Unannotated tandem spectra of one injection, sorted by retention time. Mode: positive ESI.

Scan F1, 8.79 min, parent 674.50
86.0968 18 | 133.0866 23 | 341.0220 18 | 355.0748 21 | 429.0888 31 | 430.0902 29 | 519.2882 18 | 544.2509 19 | 561.2501 35 | 635.3585 31 | 652.4124 100 | 653.4108 32 | 654.3290 19 | 658.3314 23 | 658.8065 16 | 666.3071 20 | 668.3229 16 | 669.3188 20

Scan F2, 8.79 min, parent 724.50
561.2467 18 | 699.3257 26 | 699.8259 31 | 700.3320 8 | 701.3162 9 | 701.3952 8 | 702.3903 14 | 706.7556 9 | 707.3665 9 | 710.3082 23 | 710.8186 14 | 712.3463 10 | 713.3269 15 | 717.3654 100 | 718.3354 46 | 718.8119 12 | 719.3812 24 | 721.3063 8

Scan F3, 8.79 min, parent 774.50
247.1315 9 | 361.1737 15 | 432.2048 27 | 561.2535 41 | 562.2552 12 | 563.2524 8 | 674.3394 23 | 692.2789 14 | 747.8451 10 | 756.8444 88 | 757.3474 100 | 757.8465 42 | 758.3508 23 | 760.2264 9 | 767.8327 22 | 768.3349 19 | 768.8395 11 | 771.3438 10

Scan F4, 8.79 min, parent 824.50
432.2125 25 | 561.2499 40 | 717.3644 27 | 792.3596 100 | 792.8572 92 | 793.3683 35 | 800.7457 25 | 800.9153 32 | 801.0865 31 | 801.3906 38 | 803.3533 27 | 804.3702 25 | 811.3442 33 | 812.8833 31 | 813.7281 25 | 815.2760 26 | 820.3626 27 | 822.7792 36

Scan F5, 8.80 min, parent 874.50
264.9359 59 | 818.3173 57 | 842.8806 84 | 843.3864 100 | 843.8812 74 | 851.8324 39 | 851.9050 44 | 853.8759 49 | 854.3803 91 | 858.7385 52 | 861.8668 95 | 863.3521 46 | 863.4126 43 | 865.4035 47 | 866.9833 41 | 867.2123 51 | 870.4010 38 | 872.8458 75

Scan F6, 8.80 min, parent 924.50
264.9315 64 | 900.7754 69 | 904.4612 64 | 906.4576 69 | 907.4611 77 | 908.2615 82 | 908.4684 82 | 908.9517 71 | 909.4471 100 | 909.7601 56 | 912.5583 64 | 913.9521 61 | 915.8494 75 | 916.3383 57 | 917.0005 51 | 919.1276 57 | 921.4365 88 | 921.7912 72

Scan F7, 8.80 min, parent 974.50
877.4483 54 | 951.4850 72 | 952.4677 65 | 959.4645 48 | 960.4813 99 | 960.6865 53 | 960.8879 100 | 961.0847 75 | 961.2926 47 | 962.4508 55 | 963.4715 57 | 963.9692 53 | 964.4753 57 | 965.0707 41 | 965.4802 58 | 966.4562 47 | 968.2824 43 | 968.4804 50

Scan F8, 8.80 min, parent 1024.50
1000.5143 74 | 1003.7257 72 | 1004.0735 67 | 1004.2526 62 | 1004.4830 58 | 1004.9537 62 | 1006.4247 65 | 1007.4822 83 | 1007.7156 86 | 1009.4915 69 | 1013.4752 100 | 1013.6928 59 | 1014.4757 62 | 1017.2103 64 | 1019.4738 64 | 1019.8793 97 | 1020.5215 85 | 1021.5073 66

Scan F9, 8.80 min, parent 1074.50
264.9357 55 | 1050.4966 41 | 1051.1627 45 | 1051.4937 64 | 1053.5137 60 | 1055.4972 48 | 1055.7719 69 | 1058.7340 60 | 1059.4642 100 | 1060.3728 45 | 1061.4503 47 | 1061.6088 62 | 1062.6334 92 | 1063.0553 52 | 1063.5134 60 | 1067.5884 70 | 1069.0319 48 | 1072.5205 42

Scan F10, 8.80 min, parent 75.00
51.0240 2 | 53.0016 11 | 53.0370 3 | 55.0523 4 | 58.0671 2 | 59.0487 100 | 60.0537 7 | 60.0789 1 | 61.0349 11 | 65.0375 4 | 68.0507 1 | 69.0433 13 | 70.0668 3 | 72.0769 4

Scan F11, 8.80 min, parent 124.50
55.0540 6 | 58.0659 93 | 59.0503 16 | 59.0715 24 | 60.0789 4 | 65.0398 13 | 70.0662 5 | 77.0401 11 | 79.0534 4 | 89.0573 5 | 91.0611 5 | 104.1025 8 | 109.0117 7 | 110.0406 5 | 118.0863 100 | 119.0888 10 | 121.0339 12 | 122.0985 6

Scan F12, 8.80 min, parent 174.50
69.0709 33 | 70.0665 54 | 84.0809 61 | 84.9597 41 | 91.0561 27 | 103.0584 26 | 107.0505 26 | 118.0829 35 | 130.0857 55 | 133.0654 40 | 135.0445 68 | 143.1176 35 | 149.0230 100 | 155.1064 31 | 158.0946 25 | 160.0820 24 | 162.1127 65 | 170.0951 46

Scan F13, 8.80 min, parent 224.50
69.0696 24 | 77.0371 32 | 79.0525 29 | 91.0535 45 | 93.0681 37 | 103.0512 25 | 118.0660 21 | 120.0797 67 | 121.0270 24 | 129.0687 25 | 130.0667 22 | 145.0986 25 | 149.0212 100 | 159.0648 23 | 166.0833 22 | 177.0562 26 | 203.0577 31 | 205.1585 61

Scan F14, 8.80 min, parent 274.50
57.0694 3 | 85.0268 6 | 104.1049 11 | 121.0279 4 | 124.9989 4 | 133.0876 3 | 149.0228 100 | 149.1091 3 | 150.0257 10 | 201.1124 3 | 205.0846 7 | 221.0185 5 | 236.9907 3 | 258.1071 16 | 259.1145 3 | 260.1817 20 | 261.1846 6 | 270.2764 3

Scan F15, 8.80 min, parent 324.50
89.0598 22 | 111.1158 34 | 112.8956 47 | 114.8934 23 | 133.0877 23 | 153.0645 26 | 158.9698 33 | 174.9963 30 | 177.1156 26 | 197.9298 36 | 199.1746 24 | 301.1435 100 | 305.0838 32 | 307.1584 31 | 311.1384 29 | 317.1165 32 | 317.2120 36 | 321.1363 53

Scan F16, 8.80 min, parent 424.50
112.8946 7 | 133.0867 9 | 149.0267 6 | 207.0339 6 | 221.0853 9 | 271.0596 100 | 272.0645 14 | 273.0692 6 | 295.0999 6 | 341.0227 6 | 399.2615 33 | 400.2497 9 | 407.1809 7 | 409.1832 13 | 413.2455 14 | 414.2662 6 | 421.2378 52 | 422.2449 13

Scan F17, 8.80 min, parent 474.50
147.0652 20 | 207.0300 25 | 221.0877 41 | 281.0551 24 | 295.1044 21 | 341.0195 100 | 342.0217 20 | 343.0138 17 | 369.1286 36 | 429.0876 71 | 430.0990 20 | 431.0992 23 | 445.1251 87 | 446.1270 41 | 447.1254 20 | 451.1951 44 | 453.2215 30 | 457.2714 29

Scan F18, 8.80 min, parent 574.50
147.0458 17 | 541.2974 19 | 547.3553 16 | 551.8181 84 | 552.3068 46 | 556.2727 25 | 559.8035 100 | 560.3054 76 | 560.7979 36 | 561.2413 23 | 561.3162 21 | 562.8176 25 | 563.3192 39 | 564.3664 28 | 569.2509 17 | 570.7900 30 | 571.2714 37 | 572.2567 15

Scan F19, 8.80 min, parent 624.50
221.0850 18 | 267.0048 10 | 281.0520 15 | 355.0714 64 | 356.0677 24 | 357.0758 10 | 601.2928 8 | 608.3912 9 | 610.1782 100 | 611.1891 62 | 612.1852 33 | 612.2307 10 | 613.1871 20 | 614.2021 8 | 615.2656 11 | 615.3018 8 | 617.2463 21 | 618.2513 9

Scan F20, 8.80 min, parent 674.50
355.0644 32 | 361.1729 27 | 429.0874 54 | 430.0996 28 | 430.1687 25 | 432.1991 53 | 519.2963 31 | 561.2500 45 | 562.2546 34 | 577.2546 33 | 652.4125 95 | 657.3182 100 | 663.3889 31 | 665.2729 34 | 666.3879 43 | 669.3032 44 | 670.3139 27 | 672.2203 31

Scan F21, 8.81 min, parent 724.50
361.1732 15 | 561.2496 25 | 699.3241 26 | 699.8250 20 | 700.3322 17 | 701.3843 24 | 709.3646 12 | 710.3088 36 | 712.0526 12 | 712.3246 12 | 713.3385 40 | 714.3330 18 | 715.3414 14 | 717.3611 100 | 718.3431 60 | 718.8023 22 | 719.3810 38 | 720.3766 16

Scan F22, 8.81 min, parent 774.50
230.0795 11 | 247.1314 12 | 361.1731 18 | 432.2138 32 | 561.2525 47 | 562.2530 17 | 563.2413 10 | 674.2583 10 | 674.3376 24 | 675.3237 13 | 692.2737 19 | 747.8278 9 | 756.8468 86 | 757.3470 100 | 757.8435 32 | 758.3528 21 | 767.8334 24 | 768.3343 27

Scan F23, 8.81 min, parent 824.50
432.1985 54 | 561.2565 100 | 792.3552 92 | 792.8647 80 | 793.3591 76 | 798.7363 47 | 803.8420 55 | 805.7750 70 | 806.1693 51 | 808.2556 52 | 811.3249 49 | 811.8420 45 | 812.8422 48 | 814.8969 57 | 817.4009 49 | 817.7667 45 | 821.4056 60 | 822.4141 62

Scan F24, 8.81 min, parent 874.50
264.9366 47 | 821.4187 54 | 842.8893 95 | 843.3878 77 | 843.8931 66 | 845.3908 65 | 853.8735 48 | 854.3721 65 | 855.4269 43 | 856.2471 45 | 859.4121 50 | 861.8737 100 | 862.3745 52 | 862.8587 71 | 863.4079 56 | 864.8790 49 | 871.4304 48 | 872.8721 47

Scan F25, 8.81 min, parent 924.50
264.9300 83 | 902.1166 84 | 902.4108 69 | 905.4421 72 | 906.4706 59 | 906.9183 100 | 907.2498 61 | 908.4521 77 | 910.4787 62 | 911.4868 66 | 911.7542 54 | 913.4886 61 | 915.4322 57 | 916.4694 77 | 919.4464 70 | 919.8110 69 | 921.4344 70 | 922.1565 72

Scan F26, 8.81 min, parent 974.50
842.7555 54 | 843.7402 43 | 951.4745 97 | 952.4455 89 | 953.4910 52 | 956.5303 56 | 959.4946 43 | 960.4789 61 | 960.6941 100 | 960.8862 68 | 961.1002 45 | 963.4834 48 | 964.4812 43 | 965.4966 75 | 965.8848 56 | 966.4767 46 | 968.6876 73 | 968.8934 63

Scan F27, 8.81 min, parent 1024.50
1000.6746 54 | 1001.1004 54 | 1003.4580 55 | 1003.7250 62 | 1007.4547 52 | 1007.8875 52 | 1008.3108 59 | 1009.4582 54 | 1011.4515 52 | 1011.7068 62 | 1012.4948 56 | 1013.4811 58 | 1017.7131 52 | 1019.4985 76 | 1019.8771 100 | 1020.2125 59 | 1020.5273 61 | 1022.7692 53

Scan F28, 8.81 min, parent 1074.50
1051.0641 57 | 1053.4408 53 | 1055.5000 48 | 1056.8479 61 | 1058.6836 48 | 1059.4471 53 | 1060.0428 61 | 1061.3151 53 | 1061.5867 53 | 1062.5386 60 | 1063.0576 62 | 1063.5889 57 | 1064.4694 64 | 1065.4983 62 | 1067.5675 56 | 1068.9242 67 | 1072.5215 71 | 1074.5096 100

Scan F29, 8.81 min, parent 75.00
53.0024 13 | 53.0367 1 | 54.0066 3 | 55.0528 1 | 56.0496 4 | 58.0675 3 | 58.8819 2 | 59.0502 100 | 60.0478 5 | 60.0813 5 | 61.0282 3 | 61.0393 10 | 64.9746 2 | 69.0445 21 | 70.0645 4 | 72.0440 4 | 72.0807 5 | 73.0641 2

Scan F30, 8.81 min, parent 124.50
57.0688 4 | 58.0640 65 | 59.0487 8 | 59.0718 19 | 61.0353 4 | 65.0372 8 | 70.0638 9 | 72.0803 6 | 73.0632 4 | 77.0398 4 | 84.0419 4 | 84.0791 6 | 86.0952 4 | 93.0553 6 | 104.1060 5 | 118.0853 100 | 119.0894 4 | 121.0297 8

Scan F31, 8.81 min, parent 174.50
70.0632 26 | 84.0805 32 | 105.0687 27 | 107.0483 32 | 120.0786 35 | 130.0857 51 | 133.0656 29 | 135.0431 50 | 143.1161 31 | 149.0232 71 | 155.1066 31 | 157.0930 35 | 160.1080 27 | 161.1063 27 | 162.1117 100 | 163.1179 27 | 170.1002 32 | 171.1061 26

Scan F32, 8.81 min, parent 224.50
59.0556 21 | 77.0384 22 | 91.0533 28 | 93.0719 23 | 117.0677 22 | 120.0784 60 | 121.0617 20 | 149.0220 100 | 159.0623 51 | 165.0553 44 | 188.0695 20 | 195.1053 20 | 203.0518 76 | 205.1600 56 | 217.1022 29 | 219.1692 19 | 220.1845 22 | 222.1146 37

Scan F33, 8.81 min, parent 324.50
59.0576 49 | 112.8985 34 | 133.0863 81 | 151.0828 58 | 177.1175 37 | 201.1595 32 | 249.1105 36 | 269.1111 37 | 280.0879 58 | 297.1565 35 | 301.1407 100 | 302.1255 60 | 304.2729 33 | 305.0939 47 | 311.0848 40 | 317.1154 93 | 319.1087 48 | 321.1296 80

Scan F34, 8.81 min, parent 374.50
89.0579 42 | 133.0853 57 | 149.0224 100 | 177.1108 37 | 199.9252 41 | 203.0545 41 | 266.9953 44 | 305.1928 48 | 347.1865 43 | 355.0734 94 | 355.2309 34 | 356.0709 42 | 357.1839 35 | 361.1808 48 | 365.1635 41 | 370.2396 39 | 371.1014 38 | 371.2303 50

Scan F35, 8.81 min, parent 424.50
112.8946 10 | 221.0847 13 | 271.0616 100 | 272.0635 16 | 295.1071 9 | 385.1557 14 | 399.2565 47 | 400.2614 14 | 401.2606 19 | 403.1878 9 | 405.1726 15 | 409.1854 14 | 412.2207 10 | 413.2412 27 | 416.2889 9 | 421.1670 13 | 421.2437 46 | 422.2372 25

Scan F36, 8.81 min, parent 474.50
147.0658 20 | 207.0337 27 | 221.0849 40 | 301.0692 25 | 341.0163 75 | 342.0185 35 | 369.1225 20 | 370.1181 20 | 429.0899 57 | 430.0906 18 | 431.0886 28 | 445.1257 100 | 446.1292 35 | 447.1229 27 | 448.1227 17 | 451.2022 39 | 462.1499 22 | 465.2579 23

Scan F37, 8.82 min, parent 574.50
112.8963 22 | 147.0616 20 | 541.3117 28 | 551.2335 21 | 551.8162 59 | 552.3121 96 | 553.2343 34 | 555.2628 21 | 558.2830 20 | 559.8033 54 | 560.3005 100 | 560.8067 40 | 561.2780 53 | 562.3192 34 | 562.8178 26 | 564.3420 24 | 570.8007 23 | 571.2465 27

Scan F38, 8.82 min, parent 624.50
221.0837 21 | 267.0016 13 | 281.0517 18 | 355.0725 67 | 356.0748 26 | 357.0747 22 | 602.3462 14 | 606.3414 14 | 610.1844 100 | 611.1843 60 | 612.1844 56 | 613.1848 23 | 613.2802 13 | 614.1944 18 | 615.2830 28 | 615.3889 11 | 616.2904 12 | 617.2405 23

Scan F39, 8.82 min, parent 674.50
112.8935 39 | 133.0842 45 | 301.1122 48 | 341.0188 56 | 349.1814 48 | 355.0663 52 | 429.0853 100 | 432.2124 63 | 561.2473 87 | 635.3788 49 | 652.3583 41 | 652.4122 59 | 654.3198 36 | 657.3100 99 | 658.3646 62 | 659.2852 41 | 670.3265 46 | 671.3425 55

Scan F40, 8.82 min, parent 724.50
561.2533 20 | 690.3233 16 | 699.3264 28 | 699.8346 25 | 700.3381 21 | 701.3818 16 | 707.0439 22 | 710.3246 29 | 711.3448 18 | 713.3378 39 | 715.3403 19 | 717.3686 100 | 718.3060 34 | 718.3625 44 | 718.8064 20 | 719.3213 17 | 719.3879 21 | 720.3526 24

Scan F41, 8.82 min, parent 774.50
361.1711 27 | 432.2111 31 | 561.2556 52 | 562.2551 10 | 674.3375 28 | 692.2700 15 | 747.8439 14 | 756.8439 100 | 757.3460 96 | 757.8436 47 | 758.3447 27 | 758.8392 11 | 759.3629 10 | 762.3696 9 | 767.8235 39 | 768.3374 26 | 768.8492 11 | 771.3693 16

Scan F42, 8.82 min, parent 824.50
432.2015 58 | 561.2596 78 | 792.3594 82 | 792.8526 94 | 793.3711 55 | 800.7471 55 | 801.3830 100 | 803.3636 90 | 803.8414 57 | 804.3802 71 | 806.2867 66 | 806.7837 83 | 810.4012 55 | 811.3403 83 | 811.8422 62 | 813.4119 54 | 821.3901 97 | 822.8415 63

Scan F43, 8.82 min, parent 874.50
264.9319 39 | 842.8795 98 | 843.3858 78 | 843.8857 37 | 853.8868 100 | 854.3665 70 | 854.8761 83 | 855.3846 67 | 857.3505 50 | 858.2758 50 | 861.8654 72 | 862.3633 66 | 864.3561 44 | 865.3627 50 | 865.8403 36 | 869.1571 36 | 869.9128 41 | 871.4228 50

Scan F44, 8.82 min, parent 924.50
264.9341 58 | 897.4238 54 | 902.4326 85 | 903.7960 57 | 904.4542 68 | 906.2908 68 | 907.4352 88 | 909.4662 97 | 913.7237 69 | 914.2172 51 | 914.4746 54 | 917.4941 100 | 918.3970 63 | 918.7917 51 | 919.4290 51 | 920.4429 60 | 921.3907 52 | 922.0314 54

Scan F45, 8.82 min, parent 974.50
951.4893 53 | 952.4742 52 | 953.4578 45 | 955.4871 39 | 956.0328 45 | 957.4409 38 | 960.3013 42 | 960.4954 100 | 960.6987 76 | 960.8948 68 | 961.1009 45 | 961.3042 37 | 961.4973 42 | 964.5045 41 | 965.2894 50 | 967.8034 37 | 968.0781 38 | 968.2795 42

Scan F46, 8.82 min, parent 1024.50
1001.1161 46 | 1001.4805 71 | 1004.3073 60 | 1004.4858 77 | 1004.6960 64 | 1006.2830 55 | 1006.7271 50 | 1007.9188 87 | 1008.6961 48 | 1009.4973 57 | 1010.4527 53 | 1012.4808 47 | 1012.9542 93 | 1013.4798 51 | 1014.4857 59 | 1015.4974 51 | 1019.5570 65 | 1020.1963 100

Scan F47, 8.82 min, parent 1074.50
264.9362 50 | 1052.0181 57 | 1054.6489 46 | 1055.5015 52 | 1057.1591 65 | 1058.0801 56 | 1059.5044 100 | 1060.4811 60 | 1061.4326 60 | 1061.6139 90 | 1062.5573 63 | 1063.5372 69 | 1064.5007 48 | 1067.5658 79 | 1068.2721 60 | 1068.5374 58 | 1070.4883 62 | 1071.4263 52

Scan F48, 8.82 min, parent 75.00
51.0220 1 | 53.0005 6 | 53.0388 2 | 55.0549 3 | 57.0301 2 | 58.0627 9 | 58.9903 4 | 59.0496 100 | 60.0486 9 | 60.0799 5 | 61.0257 3 | 61.0396 14 | 65.0343 3 | 68.0484 3 | 69.0430 15 | 70.0624 3 | 72.0767 4 | 73.0677 3

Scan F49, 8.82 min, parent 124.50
58.0645 72 | 59.0475 16 | 59.0718 27 | 60.0814 4 | 65.0380 10 | 70.0646 12 | 72.0795 5 | 73.0635 11 | 77.0378 6 | 91.0536 5 | 93.0519 5 | 104.1055 8 | 108.0798 5 | 109.0102 6 | 118.0845 100 | 119.0869 8 | 121.0247 10 | 121.0677 4

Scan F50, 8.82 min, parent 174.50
70.0645 82 | 77.0394 46 | 84.0806 75 | 84.9592 45 | 93.0633 42 | 103.0416 39 | 107.0514 55 | 118.0880 57 | 120.0807 40 | 130.0850 66 | 135.0455 83 | 135.1057 53 | 143.1151 45 | 149.0238 100 | 157.0930 55 | 162.1148 93 | 163.0385 39 | 170.0971 46

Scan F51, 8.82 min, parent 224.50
91.0539 25 | 93.0700 30 | 120.0820 36 | 121.0920 15 | 149.0224 100 | 158.0234 15 | 159.0632 30 | 160.0746 19 | 163.1066 15 | 165.0543 32 | 188.0741 18 | 203.0514 35 | 205.1564 65 | 207.1649 15 | 217.1092 19 | 219.1737 17 | 220.1839 27 | 222.1101 20

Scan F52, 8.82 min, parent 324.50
59.0598 33 | 89.0599 38 | 98.9840 30 | 112.8962 47 | 149.0245 24 | 151.0904 25 | 174.9901 24 | 203.0514 30 | 225.0926 27 | 239.1290 29 | 264.9403 24 | 301.1436 100 | 305.1534 36 | 307.1134 43 | 311.1602 26 | 317.1155 45 | 320.1592 44 | 322.2042 44

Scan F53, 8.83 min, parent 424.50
112.8939 9 | 185.1165 9 | 221.0827 15 | 271.0583 100 | 272.0650 22 | 295.0996 9 | 399.2568 44 | 405.1568 9 | 405.2093 7 | 407.1878 8 | 409.1638 9 | 409.1985 7 | 413.2354 22 | 414.2687 14 | 417.2210 6 | 419.1769 10 | 421.2417 77 | 422.2466 16

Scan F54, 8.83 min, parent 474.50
147.0671 38 | 221.0810 29 | 281.0515 27 | 295.1022 24 | 341.0165 81 | 342.0172 35 | 369.1221 29 | 429.0861 81 | 431.0909 28 | 443.1488 25 | 445.1188 90 | 446.1190 41 | 447.1207 35 | 451.1936 100 | 453.2129 46 | 457.2649 35 | 459.1720 26 | 461.1709 24

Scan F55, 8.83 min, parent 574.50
500.2442 25 | 541.3005 29 | 551.2050 25 | 551.3177 33 | 551.8254 69 | 552.3179 33 | 552.8143 46 | 555.2477 26 | 559.8066 100 | 560.3037 73 | 560.7974 35 | 564.3553 45 | 565.2551 33 | 566.3303 27 | 569.3014 33 | 570.3295 43 | 570.7917 37 | 571.2637 34

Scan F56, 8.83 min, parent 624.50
112.8947 14 | 177.0537 17 | 207.0544 19 | 221.0858 32 | 245.1102 18 | 266.9916 16 | 281.0482 22 | 355.0694 100 | 356.0671 27 | 357.0608 20 | 442.2009 15 | 610.1716 66 | 611.1771 99 | 612.1741 69 | 613.1677 21 | 613.2841 26 | 615.2730 32 | 616.3843 12

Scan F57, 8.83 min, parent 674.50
341.0278 37 | 356.0722 31 | 361.1737 34 | 429.1015 24 | 430.0896 40 | 561.2548 57 | 594.6450 27 | 635.3859 31 | 652.4111 100 | 653.3961 25 | 653.4329 24 | 654.3431 27 | 656.3265 38 | 657.3275 56 | 658.3119 26 | 659.3282 29 | 665.2988 38 | 671.3254 29

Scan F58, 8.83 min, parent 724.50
561.2503 18 | 699.3190 27 | 699.8303 14 | 700.3329 19 | 701.3931 15 | 708.6967 15 | 710.3180 15 | 710.8205 20 | 712.3181 12 | 713.3372 35 | 714.3331 18 | 717.3647 100 | 718.2998 24 | 718.3720 28 | 718.8049 22 | 719.3740 48 | 720.3439 13 | 721.3058 18

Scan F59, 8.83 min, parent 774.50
247.1273 14 | 361.1749 19 | 430.1600 14 | 432.2070 36 | 440.1595 13 | 561.2526 59 | 562.2504 16 | 674.3347 33 | 675.3403 12 | 692.2778 22 | 756.8342 74 | 757.3430 100 | 757.8451 31 | 758.2245 20 | 758.3585 17 | 767.8280 23 | 768.3182 15 | 768.8351 11

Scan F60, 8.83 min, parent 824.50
432.2073 16 | 561.2534 18 | 700.3157 15 | 792.3566 27 | 792.8643 33 | 793.3741 11 | 801.0850 13 | 801.3899 100 | 802.3934 26 | 803.4001 15 | 804.3878 11 | 805.7875 19 | 810.3831 11 | 811.3512 20 | 811.8295 15 | 813.7620 18 | 821.3993 21 | 822.4163 18

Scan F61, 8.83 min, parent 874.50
264.9373 56 | 842.8877 75 | 843.3841 100 | 846.3668 42 | 853.8619 43 | 854.3773 81 | 854.7246 51 | 856.3871 43 | 860.9358 47 | 862.3721 62 | 862.8674 54 | 863.3368 47 | 864.3366 56 | 864.4739 47 | 864.8787 67 | 865.3983 47 | 865.4541 43 | 871.9014 43

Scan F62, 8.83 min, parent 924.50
264.9362 100 | 902.4146 61 | 905.0956 67 | 906.4285 56 | 907.4185 76 | 909.4549 78 | 910.2507 78 | 910.9980 67 | 911.4610 78 | 911.8283 59 | 913.5002 51 | 914.4293 67 | 917.9321 51 | 919.2088 56 | 919.4620 59 | 920.9540 51 | 921.4597 51 | 922.3751 76

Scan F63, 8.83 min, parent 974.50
848.1047 45 | 951.4749 73 | 952.4597 57 | 956.4731 55 | 960.4913 58 | 960.6987 100 | 960.8994 80 | 961.0934 48 | 961.4922 52 | 961.7120 70 | 963.4789 60 | 963.9836 75 | 964.4896 71 | 965.4805 48 | 968.4807 73 | 970.4684 45 | 972.2548 43 | 974.5037 65

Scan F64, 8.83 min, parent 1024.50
1001.2075 54 | 1002.9729 77 | 1005.1161 56 | 1007.4709 73 | 1007.6994 62 | 1008.2972 58 | 1009.2379 56 | 1011.4833 58 | 1012.2390 56 | 1012.5109 88 | 1012.7269 58 | 1012.9596 100 | 1014.4775 55 | 1019.5148 59 | 1019.8887 68 | 1020.1943 83 | 1020.5074 55 | 1020.8828 64

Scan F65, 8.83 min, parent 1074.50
1050.5352 77 | 1051.9369 78 | 1052.6747 66 | 1053.5076 69 | 1054.0756 58 | 1055.5535 69 | 1055.9960 88 | 1057.8448 83 | 1059.9374 69 | 1061.5829 100 | 1062.5414 69 | 1064.9183 70 | 1065.5162 84 | 1066.5015 58 | 1066.9956 61 | 1068.0084 94 | 1069.5037 70 | 1070.3273 67

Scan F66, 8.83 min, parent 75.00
51.0219 6 | 53.0016 13 | 55.0486 3 | 56.0473 9 | 57.0616 3 | 58.0624 4 | 59.0491 100 | 59.4970 2 | 60.0430 5 | 60.0534 6 | 60.0786 3 | 61.0352 20 | 62.0364 3 | 65.0364 4 | 69.0444 18 | 70.0645 6 | 72.0445 2 | 72.0794 4

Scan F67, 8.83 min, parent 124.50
55.0525 4 | 56.0476 5 | 58.0641 74 | 59.0481 21 | 59.0711 28 | 60.0802 4 | 65.0384 7 | 67.0525 4 | 70.0642 6 | 72.0785 4 | 73.0642 6 | 78.0368 3 | 91.0522 8 | 104.1062 6 | 114.0917 5 | 118.0858 100 | 119.0890 11 | 121.0345 13

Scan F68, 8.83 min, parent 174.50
70.0647 45 | 84.0798 52 | 84.9603 27 | 93.0654 28 | 105.0704 27 | 107.0480 26 | 110.0739 25 | 117.0678 23 | 118.0885 30 | 127.0360 22 | 130.0900 33 | 133.0667 30 | 135.0455 77 | 143.1169 36 | 149.0238 100 | 162.1129 69 | 170.0989 40 | 172.1170 25

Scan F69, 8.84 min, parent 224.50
91.0551 24 | 93.0714 18 | 120.0817 39 | 130.0720 21 | 149.0238 100 | 153.0900 18 | 158.0286 23 | 159.0684 39 | 165.0542 31 | 173.0999 20 | 189.1327 20 | 203.0535 45 | 203.1442 22 | 205.1606 72 | 214.0902 21 | 217.1072 25 | 219.1739 28 | 220.1845 51

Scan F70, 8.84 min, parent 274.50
57.0709 3 | 85.0282 5 | 104.1082 10 | 121.0277 3 | 124.9995 4 | 133.0855 2 | 149.0234 100 | 150.0267 15 | 184.0713 2 | 191.0302 2 | 201.0448 2 | 205.0865 8 | 221.0183 3 | 239.1548 3 | 252.1634 2 | 258.1093 11 | 260.1866 11 | 261.1923 3

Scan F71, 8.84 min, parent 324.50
98.9851 36 | 111.1142 32 | 112.8926 80 | 114.8927 46 | 133.0847 35 | 197.9270 85 | 199.1692 46 | 251.0538 43 | 259.2101 39 | 283.1814 46 | 301.1444 100 | 302.1393 67 | 307.0829 62 | 307.1664 43 | 308.1432 33 | 316.1772 34 | 317.1114 78 | 321.1338 69

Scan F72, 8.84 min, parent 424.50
112.8965 8 | 133.0872 11 | 149.0264 7 | 207.0307 8 | 221.0847 12 | 271.0620 100 | 272.0654 15 | 281.0513 7 | 341.0162 12 | 399.2571 29 | 400.2665 11 | 405.1731 13 | 407.2090 13 | 409.1908 12 | 410.1389 9 | 413.2449 24 | 416.1887 13 | 421.2413 57

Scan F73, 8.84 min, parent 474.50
147.0679 44 | 221.0875 49 | 281.0524 31 | 295.1025 54 | 341.0196 88 | 342.0208 37 | 343.0113 26 | 369.1212 28 | 423.2605 30 | 429.0859 61 | 430.0908 39 | 443.2948 35 | 445.1218 100 | 446.1258 51 | 451.1948 57 | 453.2099 41 | 459.2764 25 | 467.1982 26

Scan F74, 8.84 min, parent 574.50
542.3034 20 | 551.2447 22 | 551.8170 74 | 552.3181 43 | 555.2175 21 | 555.8108 20 | 556.2886 27 | 557.2767 22 | 559.1953 18 | 559.8062 100 | 560.3072 55 | 562.2254 44 | 562.8135 21 | 567.3149 25 | 568.2852 20 | 569.2397 23 | 570.7979 18 | 571.2813 58

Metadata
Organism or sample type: Homo sapiens
Instrument: TripleTOF 5600+
Sample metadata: clinical group: NASH without carcinoma; material: serum; method: SWATH positive mode
Title: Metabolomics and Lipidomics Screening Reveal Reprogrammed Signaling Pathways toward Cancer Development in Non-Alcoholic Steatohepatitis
